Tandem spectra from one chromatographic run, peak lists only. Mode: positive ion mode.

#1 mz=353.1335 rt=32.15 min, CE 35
335.1590,999
336.1436,184

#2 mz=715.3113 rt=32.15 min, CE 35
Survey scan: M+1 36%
234.1909,185
369.2142,999
430.1718,180
523.6101,999
566.3148,246
586.4426,959
619.7808,364
634.0944,235
679.2454,283
692.4409,535
696.5211,357
697.4413,784
703.7713,733
705.9883,206

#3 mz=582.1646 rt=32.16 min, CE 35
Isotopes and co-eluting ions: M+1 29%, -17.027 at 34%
189.0713,226
207.0324,549
231.0924,282
248.9992,807
353.0712,999
389.0434,498
405.1761,453
406.4445,221
420.2384,137
441.9016,224
450.3369,190
563.4667,624
564.4435,239
572.9779,160

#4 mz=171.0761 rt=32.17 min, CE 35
71.9815,56
89.0257,383
125.0513,53
129.9402,999
135.1243,51
143.0105,74
152.9799,231
154.0679,66

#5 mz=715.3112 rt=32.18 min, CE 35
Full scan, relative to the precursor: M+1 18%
369.3636,999
485.7304,187
515.2343,182
568.4557,299
585.3858,329
594.2802,240
633.7856,175
648.6260,224
658.0877,296
669.3886,299
671.5454,553
696.2234,357
697.2750,912
703.2076,329

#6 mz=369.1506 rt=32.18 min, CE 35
184.9565,141
202.9707,329
205.0460,79
207.1903,999
307.3527,54
327.1845,431
331.7723,55
332.6554,52
333.3419,60
341.1373,433
350.4146,325
351.0973,343
352.3205,317
360.2072,76

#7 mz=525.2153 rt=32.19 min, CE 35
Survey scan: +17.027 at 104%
183.1719,84
266.2106,91
278.8743,96
327.1661,298
345.1361,673
349.2202,979
363.0216,112
443.1602,99
444.9440,191
471.8599,125
481.3956,129
493.7747,140
494.3819,102
507.2182,999

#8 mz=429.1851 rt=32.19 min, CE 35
129.8869,118
181.1440,121
249.0629,410
267.2161,272
270.0653,118
305.3014,358
341.1421,343
363.3680,109
382.7267,285
393.4327,183
410.3015,370
411.2915,999
412.3089,106
420.4516,189

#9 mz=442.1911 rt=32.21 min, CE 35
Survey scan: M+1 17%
162.9843,91
249.1034,129
279.2431,42
302.8961,79
320.2774,182
320.9742,753
338.8523,999
407.1923,47
423.3165,49
424.2831,97

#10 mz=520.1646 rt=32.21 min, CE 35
146.9422,291
162.9117,267
164.9795,165
308.9235,499
320.3303,266
320.9423,999
323.1375,396
338.9055,659
484.1258,170
484.8782,596
501.3589,135
502.3345,369
502.9719,204
503.8615,126

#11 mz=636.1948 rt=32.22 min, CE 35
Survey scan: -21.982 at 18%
203.0762,154
220.9911,53
324.1392,43
342.2062,528
474.2842,314
486.1713,123
503.5856,71
504.2289,999
570.5575,42
591.3573,80
617.4285,104

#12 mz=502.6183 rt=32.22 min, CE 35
179.0794,232
230.9405,166
290.8627,214
308.1834,999
335.2035,240
373.1792,130
389.0543,106
407.0491,403
409.1947,270
424.8444,512
427.2574,185
473.3742,185
484.3772,305
485.3211,191

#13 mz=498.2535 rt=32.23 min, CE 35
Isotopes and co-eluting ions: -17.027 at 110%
259.1514,111
295.1071,107
308.0495,111
318.2819,137
328.0223,512
348.4172,102
359.3300,104
369.3191,154
378.0026,132
418.0995,134
450.0697,214
457.9472,395
462.2702,229
480.2694,999

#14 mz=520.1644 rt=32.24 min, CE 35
147.0571,242
163.1580,177
165.0641,226
308.9518,485
320.1572,140
320.8854,999
322.9924,293
338.3776,102
339.0828,525
356.2308,126
484.3837,142
485.0314,363
501.6700,100
502.5949,323

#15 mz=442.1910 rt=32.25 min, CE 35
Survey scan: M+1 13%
144.9867,44
162.8456,160
213.0904,50
249.1699,99
251.2531,70
302.9224,45
319.9720,114
320.9869,999
339.0993,890
356.1977,63
424.4279,128

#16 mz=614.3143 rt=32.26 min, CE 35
312.7684,303
434.4389,254
441.1392,227
451.2876,442
474.3819,234
498.2225,218
502.4364,395
524.2707,219
535.6943,199
552.2144,229
566.2366,203
570.5993,274
577.9504,225
596.1894,999

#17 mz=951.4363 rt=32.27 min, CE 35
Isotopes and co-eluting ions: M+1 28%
310.2112,87
342.3730,469
474.3925,592
555.3920,261
606.3840,177
633.4578,80
651.3799,269
687.4528,992
729.2294,70
738.3478,322
765.4526,174
766.4175,64
783.4935,150
819.4579,999

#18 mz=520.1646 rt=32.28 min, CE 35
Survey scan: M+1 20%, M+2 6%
146.8966,217
162.9572,138
165.0047,252
302.9058,82
309.1772,473
320.2965,236
320.9838,999
323.0543,457
339.0002,789
356.2018,128
484.4265,285
485.1305,290
502.0117,182
502.9238,215

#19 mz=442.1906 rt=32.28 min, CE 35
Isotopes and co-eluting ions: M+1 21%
145.0077,46
163.0052,109
249.1204,81
251.2553,42
302.9435,51
320.3936,221
321.1010,709
338.9341,999
424.2407,54

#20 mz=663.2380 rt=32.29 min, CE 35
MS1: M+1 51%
249.1427,79
495.3501,42
525.3273,999
526.2319,75

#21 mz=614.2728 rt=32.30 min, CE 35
314.9752,490
342.1678,782
397.1389,641
424.9808,503
480.3813,363
484.4578,397
488.7529,398
498.5167,672
499.4383,456
524.7601,399
532.7939,369
596.2978,999
597.0247,400
605.2085,641

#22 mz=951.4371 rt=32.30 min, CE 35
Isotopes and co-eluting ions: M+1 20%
342.1668,503
377.1417,51
474.2568,504
555.3323,332
597.2144,42
606.3113,105
651.2943,168
687.2896,999
729.5018,108
738.5112,278
765.3934,78
783.0500,66
819.4391,789
915.4483,43

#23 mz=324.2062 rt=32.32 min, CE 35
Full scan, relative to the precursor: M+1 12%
268.1685,999

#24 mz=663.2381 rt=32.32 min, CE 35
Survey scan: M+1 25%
249.2006,75
525.3398,999
526.3858,77

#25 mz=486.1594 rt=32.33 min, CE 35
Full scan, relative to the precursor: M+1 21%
354.1878,999

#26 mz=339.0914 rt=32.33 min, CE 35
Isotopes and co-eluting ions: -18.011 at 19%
136.1395,42
159.2017,47
162.7977,49
176.9308,100
182.1775,50
294.2709,52
298.0941,51
303.0501,154
321.1167,999
322.1286,97
329.7999,69

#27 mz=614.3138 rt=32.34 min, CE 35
229.2119,88
302.9907,97
340.0699,94
467.3723,117
476.2560,150
482.0375,89
484.8026,84
548.2030,148
552.5204,124
553.3054,91
595.3814,316
596.4108,999
602.8531,203
604.9658,116

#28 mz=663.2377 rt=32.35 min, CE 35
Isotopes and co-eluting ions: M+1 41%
249.1644,88
525.3276,999
526.4594,68

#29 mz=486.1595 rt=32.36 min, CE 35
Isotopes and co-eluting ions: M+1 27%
354.1998,999

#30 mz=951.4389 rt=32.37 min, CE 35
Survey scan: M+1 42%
342.2500,430
474.4420,318
555.2568,342
606.5185,107
621.2437,50
651.3598,212
670.5522,56
687.4239,999
729.6527,69
738.4283,393
765.6010,67
783.3214,92
819.4867,587
932.4810,44

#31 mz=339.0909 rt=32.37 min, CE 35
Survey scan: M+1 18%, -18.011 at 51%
159.1366,57
162.9863,128
176.9245,144
264.2725,93
303.2871,74
312.0682,43
321.2255,999
322.1813,91

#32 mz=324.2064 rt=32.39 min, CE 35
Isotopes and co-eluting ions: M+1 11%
268.1539,999

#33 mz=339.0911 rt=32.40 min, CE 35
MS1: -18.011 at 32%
147.0822,51
162.8434,126
176.8370,118
253.1572,77
256.1171,43
274.9186,58
279.1332,55
298.2390,51
303.0599,188
310.9949,87
320.3703,242
321.0777,999
322.1585,119
329.9420,77

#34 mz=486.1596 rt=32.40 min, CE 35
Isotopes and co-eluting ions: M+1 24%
354.2018,999

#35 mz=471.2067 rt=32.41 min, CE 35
177.1593,123
245.0893,161
290.7166,199
294.7115,342
308.2391,162
320.7704,410
337.2761,231
339.1027,999
390.2647,104
406.1684,130
433.9565,355
434.7596,346
452.4325,921
453.2491,711

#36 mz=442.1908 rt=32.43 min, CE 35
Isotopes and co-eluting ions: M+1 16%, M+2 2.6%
162.9896,43
303.1248,46
320.9041,458
322.0434,210
338.2578,162
338.9460,999
340.0020,519
424.3578,41
425.3842,85

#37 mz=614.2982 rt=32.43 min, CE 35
451.3186,270
481.3705,306
482.2274,283
494.6812,302
495.3181,292
528.3061,251
552.2928,279
570.4869,516
584.4269,514
595.3998,440
596.3079,999
597.6024,570
598.3348,579
605.5682,682

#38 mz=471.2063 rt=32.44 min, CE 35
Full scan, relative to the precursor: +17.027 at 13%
245.1331,225
290.8924,394
308.3025,191
318.8376,214
320.8177,605
337.2308,204
339.0995,999
373.3732,280
409.0971,180
421.3637,178
424.8839,235
434.3629,353
452.2574,743
453.1856,824

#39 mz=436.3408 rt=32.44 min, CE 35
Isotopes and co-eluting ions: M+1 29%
149.0771,62
289.9369,64
391.1341,999
418.2386,81
419.2174,48

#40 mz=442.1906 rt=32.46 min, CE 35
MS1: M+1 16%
320.3544,81
320.9635,330
321.9749,169
338.8511,999
340.0357,370

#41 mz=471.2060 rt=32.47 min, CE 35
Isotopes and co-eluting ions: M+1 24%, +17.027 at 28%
159.1084,143
162.8697,355
291.0700,330
294.9326,525
320.9495,762
338.9537,999
381.0789,144
406.8167,310
434.4931,287
435.3536,289
439.2602,195
440.1312,178
452.3508,669
453.3580,698

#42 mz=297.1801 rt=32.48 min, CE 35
110.0675,45
168.1930,330
239.1273,999
279.1714,54
280.2007,74

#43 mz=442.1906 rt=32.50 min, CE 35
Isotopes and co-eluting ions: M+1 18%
320.3536,59
321.0016,407
321.9711,229
338.3603,237
338.9968,999
339.9287,415
425.0791,49

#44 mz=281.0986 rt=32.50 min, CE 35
119.9442,226
135.9870,319
161.9902,999

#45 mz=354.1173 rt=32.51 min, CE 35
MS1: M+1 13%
174.0223,374
192.0072,999
335.3634,184
336.1765,464
337.1268,54

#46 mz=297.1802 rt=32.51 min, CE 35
110.0947,49
168.0654,334
222.1351,42
239.1136,999
279.1290,59
280.1660,60

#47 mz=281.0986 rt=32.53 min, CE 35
120.0774,225
136.0008,309
161.9875,999

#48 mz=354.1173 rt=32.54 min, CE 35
174.0009,339
192.0206,999
335.1750,124
336.1512,472
337.1652,58

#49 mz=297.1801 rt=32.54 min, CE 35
110.0057,42
168.0959,308
222.1064,43
239.1515,999
279.1263,52
280.1375,56

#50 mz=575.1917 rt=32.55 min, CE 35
162.1133,41
281.2054,999
412.2831,45
455.2876,62
470.3402,52
557.3700,178

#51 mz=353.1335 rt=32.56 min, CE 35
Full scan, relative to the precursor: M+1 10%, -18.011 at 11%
145.9758,41
174.0123,343
192.0437,999
335.1770,117
336.1301,480
337.1716,52

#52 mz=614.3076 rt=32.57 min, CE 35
339.1799,420
406.2804,707
411.4094,303
417.2321,346
451.3699,376
481.5704,412
482.3544,413
485.0893,415
499.9559,356
535.3680,322
548.6041,349
595.5056,963
596.3732,999
597.5903,352

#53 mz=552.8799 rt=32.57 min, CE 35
377.3922,973
390.2055,188
414.2578,221
421.0669,139
423.0319,248
472.3721,288
479.0952,250
486.4807,146
515.9229,270
522.0715,201
534.3266,999
535.2604,527
538.8329,165
543.8643,496

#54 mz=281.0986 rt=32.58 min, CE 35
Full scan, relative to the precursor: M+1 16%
120.0508,230
135.9804,310
161.9741,999

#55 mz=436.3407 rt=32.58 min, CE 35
149.0645,44
290.2049,81
307.1184,48
390.9907,999
418.2292,79
419.2036,80

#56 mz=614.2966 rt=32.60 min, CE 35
322.3090,300
408.4030,286
425.0495,413
477.9949,576
507.1619,315
548.3302,503
555.5162,615
570.3046,296
590.2300,343
595.4946,999
596.3113,730
597.3785,566
602.1601,420
605.0530,508

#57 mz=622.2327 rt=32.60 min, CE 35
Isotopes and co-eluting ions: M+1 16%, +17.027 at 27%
282.1185,547
327.7241,144
361.3753,259
414.3107,999
442.1297,221
460.1821,272
490.4127,153
513.7512,161
554.4233,171
559.3250,267
577.4472,163
603.3221,580
604.4288,478
613.0657,209

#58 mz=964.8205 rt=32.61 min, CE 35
281.0630,516
336.1749,491
396.4434,587
416.3140,574
626.3127,846
630.4449,479
738.8371,623
745.0470,436
818.1252,204
832.2427,452
836.2052,259
884.0502,969
929.4921,730
946.2260,999

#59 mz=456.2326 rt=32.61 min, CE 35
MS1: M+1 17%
230.2069,246
248.1200,999
410.2465,232
437.7354,61
438.3742,679

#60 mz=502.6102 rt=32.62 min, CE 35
269.1374,816
287.1100,461
322.8862,999
335.1461,189
337.1146,122
339.1635,129
340.2274,390
373.1539,220
405.2598,115
449.2010,128
458.3286,157
466.5015,150
484.1438,632
485.2816,343

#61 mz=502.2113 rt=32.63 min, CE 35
269.0873,999
287.0771,165
304.7004,141
308.2676,105
323.1572,423
339.1488,186
340.1396,309
355.3078,200
373.0465,295
427.2500,108
438.4062,134
484.2099,368
485.1288,133
493.1525,170

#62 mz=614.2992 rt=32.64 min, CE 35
337.2873,210
388.4509,202
401.6863,319
426.2399,157
451.0269,157
463.1328,162
469.5663,180
498.3935,181
576.3192,341
578.3115,154
584.6727,390
596.0789,999
596.7753,491
602.3302,257

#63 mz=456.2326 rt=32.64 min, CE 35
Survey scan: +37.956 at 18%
230.1981,232
248.2039,999
392.3595,49
410.2283,174
437.8842,94
438.4893,642

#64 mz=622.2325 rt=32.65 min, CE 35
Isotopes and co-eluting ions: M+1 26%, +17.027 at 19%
263.9059,200
281.9899,999
327.9131,295
340.8832,200
414.3294,552
442.2419,252
460.4803,278
493.2416,203
531.9870,263
536.7250,552
549.5650,237
577.3460,281
603.2671,402
604.4348,650

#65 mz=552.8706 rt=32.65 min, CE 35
295.1865,198
376.1472,188
377.3603,392
390.4440,263
423.4038,190
488.9884,196
491.7361,271
513.5956,358
516.5615,212
517.4145,173
532.1163,228
534.3896,999
535.3512,393
536.1351,260

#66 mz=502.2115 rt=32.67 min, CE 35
207.1485,200
269.1001,999
287.0474,120
304.7292,204
323.0583,417
339.2547,138
340.2816,275
355.2754,173
372.9978,89
420.9400,198
467.1650,230
483.3908,213
484.3176,493
485.0499,291

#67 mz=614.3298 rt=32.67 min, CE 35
211.1497,186
342.1494,179
356.3237,164
380.3218,228
386.3988,188
483.3923,220
499.2204,173
546.9519,234
547.9999,201
553.6499,193
574.0029,414
578.5492,340
584.8148,278
595.6944,999

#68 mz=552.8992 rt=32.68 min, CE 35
295.2988,260
377.1039,321
385.0136,276
390.4689,238
434.3446,260
463.4092,278
479.0298,409
487.8867,497
506.1255,390
508.3428,512
534.3138,999
535.4462,942
543.5300,438
544.3168,395

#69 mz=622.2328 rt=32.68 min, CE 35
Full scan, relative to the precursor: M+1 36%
282.1674,721
368.1056,203
414.3209,999
445.2074,204
459.2161,251
475.4927,312
489.4540,200
531.2624,322
556.6636,303
574.7894,296
578.4448,607
586.4001,238
603.5190,501
604.3253,667

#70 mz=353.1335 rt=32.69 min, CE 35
335.1143,999
336.2646,164

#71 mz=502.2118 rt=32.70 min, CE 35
207.0836,344
269.0352,999
286.9492,103
322.7971,898
339.2094,165
340.1890,210
355.1169,175
356.2982,66
387.1540,83
421.0126,66
457.3550,91
459.0682,95
484.2608,426
485.2086,75

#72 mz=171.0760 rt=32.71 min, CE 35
72.0007,50
89.0197,480
109.0532,47
125.0350,80
129.9284,999
143.0368,86
153.0451,291
154.1832,45

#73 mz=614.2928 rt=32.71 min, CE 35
312.2247,259
345.0108,234
402.8081,256
446.2568,231
451.3890,386
452.3282,228
482.3392,537
499.2535,276
527.9359,260
551.6166,223
552.7284,235
562.3488,393
596.4724,999
604.9704,352

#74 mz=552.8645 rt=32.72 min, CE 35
193.2295,114
295.1756,227
377.1240,283
382.0110,136
388.3431,116
390.2545,147
410.5042,164
431.4719,123
507.3164,125
516.4094,196
517.3106,120
534.2388,999
535.1473,238
544.0229,119

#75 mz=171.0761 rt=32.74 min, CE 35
89.0276,410
109.0362,57
125.0655,48
129.0377,58
129.9986,999
142.9986,83
153.0949,262

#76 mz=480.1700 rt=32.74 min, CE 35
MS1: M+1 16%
168.9978,328
294.8136,246
300.2922,331
313.1242,215
330.8253,999
334.1979,197
350.2515,873
351.2077,279
359.0087,226
377.3442,270
395.2894,342
436.0276,174
461.3110,347
461.9225,593

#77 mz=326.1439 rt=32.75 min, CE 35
230.9641,210
248.9353,110
268.1677,85
269.1901,438
270.2514,52
272.9701,169
290.8840,999

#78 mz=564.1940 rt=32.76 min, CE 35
205.1895,197
331.1361,992
348.8580,140
367.1255,702
381.9578,117
384.7535,119
386.8119,143
401.3104,267
501.3561,117
520.3522,153
528.9852,151
545.3886,340
546.2913,999
547.0477,227

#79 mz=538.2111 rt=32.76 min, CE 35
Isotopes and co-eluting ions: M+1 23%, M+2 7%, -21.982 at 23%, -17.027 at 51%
179.1072,262
323.1278,278
334.1642,187
358.2463,432
358.9475,474
376.2206,284
379.4213,362
409.4705,296
424.4000,344
473.8815,198
478.2650,144
507.8027,183
520.2640,999
520.9449,844

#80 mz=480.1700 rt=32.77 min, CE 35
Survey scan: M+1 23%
169.1223,132
246.9941,116
295.1078,86
299.9452,70
300.8633,197
330.8285,324
350.2739,238
351.2398,97
377.2060,169
395.2260,168
461.3075,107
461.9787,232
462.6793,999
470.7209,104

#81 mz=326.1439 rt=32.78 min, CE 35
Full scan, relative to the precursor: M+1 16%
230.9927,200
249.1175,93
268.1779,62
269.2177,221
273.1242,156
290.2704,112
290.9540,999

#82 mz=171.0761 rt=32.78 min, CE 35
71.9887,57
88.9546,456
109.1034,63
125.0398,72
128.8861,48
129.9106,999
135.0991,41
142.9835,102
153.0198,254
153.8966,43

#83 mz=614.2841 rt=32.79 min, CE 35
320.0278,195
342.2903,194
362.0667,190
426.1859,204
427.1190,255
451.1803,193
485.1933,391
498.5101,238
549.7892,198
569.4592,360
574.0684,189
586.5567,211
590.7690,447
595.7732,999

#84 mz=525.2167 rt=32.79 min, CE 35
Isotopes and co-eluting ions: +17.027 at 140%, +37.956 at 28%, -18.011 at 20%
327.2651,220
345.2068,524
347.2372,105
349.2786,222
363.1638,251
378.2339,83
393.3961,139
423.0665,47
449.3954,49
479.0807,277
502.9583,49
507.2619,999
512.2803,52
515.7014,52

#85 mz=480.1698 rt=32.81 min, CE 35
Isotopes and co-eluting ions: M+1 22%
169.0712,278
264.8166,62
282.9680,56
294.3260,67
295.1306,201
300.7397,288
330.8891,349
350.2354,138
351.2367,69
419.7954,79
444.9807,83
462.4900,999
463.2370,252
470.5688,95

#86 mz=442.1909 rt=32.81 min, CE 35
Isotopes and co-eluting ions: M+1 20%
320.8100,391
338.8296,999

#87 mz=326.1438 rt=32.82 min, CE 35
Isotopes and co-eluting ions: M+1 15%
230.9757,200
249.0668,110
269.1948,147
272.9771,146
290.9641,999

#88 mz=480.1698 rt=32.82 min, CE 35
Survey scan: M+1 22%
294.9852,107
300.9732,86
318.7687,85
351.8881,488
395.0951,267
427.6699,92
435.0284,87
437.3087,95
445.2115,208
460.1523,164
462.4966,426
463.4411,999
471.4461,82
472.3032,131

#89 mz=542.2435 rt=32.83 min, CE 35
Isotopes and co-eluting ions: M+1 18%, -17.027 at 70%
345.0636,135
347.1075,84
363.2168,228
364.2291,211
380.2926,112
430.1095,82
482.1779,108
498.7144,78
506.8962,107
507.5309,82
516.5618,77
524.3190,361
525.1028,999
533.5207,79

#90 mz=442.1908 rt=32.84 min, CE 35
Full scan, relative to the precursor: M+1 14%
321.1311,330
326.2680,44
338.8576,999

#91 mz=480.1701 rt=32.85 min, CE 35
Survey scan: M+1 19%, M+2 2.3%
168.9958,80
265.2071,78
301.7658,76
333.2202,70
334.3766,69
352.1996,325
395.1483,173
435.2055,104
444.4569,110
459.6968,150
462.0544,159
463.2395,999
464.0173,138
471.7356,124

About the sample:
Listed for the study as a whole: Petroselinum crispum, blank sample
MS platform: LTQ-FT (Thermo Fisher Scientific)
Sample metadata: treatment: cultivation shelf grown; organism: Petroselinum crispum; tissue: root
Study: LC-MS analysis of parsley
